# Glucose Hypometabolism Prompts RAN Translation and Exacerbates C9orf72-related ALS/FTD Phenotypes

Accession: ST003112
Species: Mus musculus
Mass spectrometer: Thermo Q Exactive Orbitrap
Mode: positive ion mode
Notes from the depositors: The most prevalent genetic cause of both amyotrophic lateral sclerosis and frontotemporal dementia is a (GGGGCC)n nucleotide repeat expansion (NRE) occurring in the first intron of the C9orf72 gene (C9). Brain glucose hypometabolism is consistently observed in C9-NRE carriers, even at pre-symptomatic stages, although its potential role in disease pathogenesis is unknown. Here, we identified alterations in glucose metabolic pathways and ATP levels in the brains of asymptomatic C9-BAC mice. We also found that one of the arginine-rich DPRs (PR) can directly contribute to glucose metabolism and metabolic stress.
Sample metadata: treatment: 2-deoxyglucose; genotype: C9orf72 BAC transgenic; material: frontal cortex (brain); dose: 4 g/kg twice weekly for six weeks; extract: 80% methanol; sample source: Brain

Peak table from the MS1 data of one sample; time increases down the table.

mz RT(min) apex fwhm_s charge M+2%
139.122 2.50 1.4e5 24 - -
211.143 2.50 1.4e5 16 - -
320.293 2.50 1.4e5 32 - -
418.263 2.50 9.5e4 13 - -
151.111 2.50 7.4e4 11 - -
246.242 2.50 5.9e4 21 - -
196.096 2.50 5.6e4 11 - -
201.159 2.50 3.9e4 15 - -
251.136 2.50 3.8e4 7 - -
179.117 2.50 3.6e4 39 - -
233.125 2.50 3.5e4 8 - -
261.130 2.55 3.9e5 9 1 -
186.112 2.55 3.3e5 11 1 -
152.106 2.55 2.3e5 22 - -
154.122 2.55 1.2e5 34 - -
426.268 2.55 9.7e4 12 - -
211.180 2.55 8.9e4 20 - -
300.182 2.55 6.4e4 11 - -
297.201 2.55 4.2e4 8 - -
277.104 2.55 4.1e4 5 - -
282.171 2.55 3.8e4 5 - -
294.205 2.55 3.6e4 27 - -
500.304 2.55 3.4e4 15 - -
225.159 2.55 3.0e4 41 - -
198.148 2.57 1.2e5 23 - -
238.164 2.57 9.2e4 11 - -
270.216 2.57 9.0e4 12 - -
374.237 2.57 8.9e4 11 - -
227.211 2.57 5.0e4 15 - -
164.106 2.59 1.1e5 15 - -
153.138 2.59 9.7e4 24 - -
209.200 2.59 9.6e4 28 - -
248.236 2.59 5.1e4 24 - -
222.004 2.59 3.6e4 34 - -
151.122 2.59 3.3e4 33 - -
280.190 2.59 3.0e4 12 - -
306.278 2.61 2.3e5 29 1 -
100.075 2.61 2.1e5 49 - -
137.080 2.61 1.0e5 17 - -
184.133 2.61 8.6e4 34 - -
331.203 2.61 6.8e4 11 - -
233.099 2.61 4.0e4 7 - -
456.278 2.61 3.3e4 9 - -
214.128 2.63 8.4e4 8 - -
382.242 2.63 7.8e4 11 - -
197.101 2.63 6.9e4 8 - -
195.112 2.63 4.8e4 11 - -
167.091 2.63 3.4e4 5 - -
134.071 2.66 9.6e4 12 - -
143.117 2.66 6.7e4 12 - -
272.221 2.66 5.9e4 38 - -
183.091 2.66 3.3e4 11 - -
133.085 2.68 1.1e5 9 - -
177.112 2.68 8.8e4 9 - -
117.102 2.68 6.9e4 39 - -
272.294 2.68 4.1e4 37 - -
182.138 2.68 3.6e4 7 - -
242.185 2.68 3.3e4 5 - -
322.184 2.68 3.0e4 7 - -
218.211 2.70 1.5e5 16 - -
166.086 2.70 9.9e4 29 - -
253.174 2.70 9.5e4 8 - -
233.078 2.70 8.9e4 9 - -
137.107 2.70 8.0e4 25 - -
256.155 2.70 7.6e4 9 - -
517.329 2.70 4.4e4 12 - -
294.153 2.70 4.2e4 5 - -
330.211 2.70 3.9e4 9 - -
299.109 2.70 3.3e4 5 - -
106.065 2.70 3.2e4 17 - -
128.106 2.72 2.3e5 26 - -
183.112 2.72 1.2e5 18 - -
234.221 2.72 1.0e5 24 - -
123.091 2.72 8.4e4 19 - -
126.091 2.72 8.2e4 49 - -
221.110 2.72 6.7e4 20 - -
185.128 2.72 5.6e4 22 - -
176.127 2.72 5.3e4 12 - -
150.091 2.72 5.2e4 42 - -
145.076 2.72 3.8e4 8 - -
181.096 2.72 3.6e4 73 - -
412.252 2.72 3.5e4 8 - -
187.107 2.74 6.0e4 21 - -
231.119 2.74 4.4e4 5 - -
147.091 2.74 3.2e4 17 - -
172.096 2.77 3.8e5 8 1 -
156.101 2.77 9.6e4 37 - -
336.288 2.77 8.9e4 30 1 -
279.136 2.77 7.6e4 14 - -
290.247 2.77 7.5e4 28 - -
214.216 2.77 5.6e4 25 - -
338.216 2.77 4.4e4 8 - -
175.107 2.77 3.2e4 11 - -
239.078 2.79 4.3e5 8 - -
246.221 2.79 1.1e5 25 1 -
133.076 2.79 1.0e5 11 - -
129.102 2.79 9.2e4 14 - -
149.074 2.79 5.5e4 13 - -
296.200 2.79 3.1e4 30 - -
97.039 2.79 3.0e4 24 - -
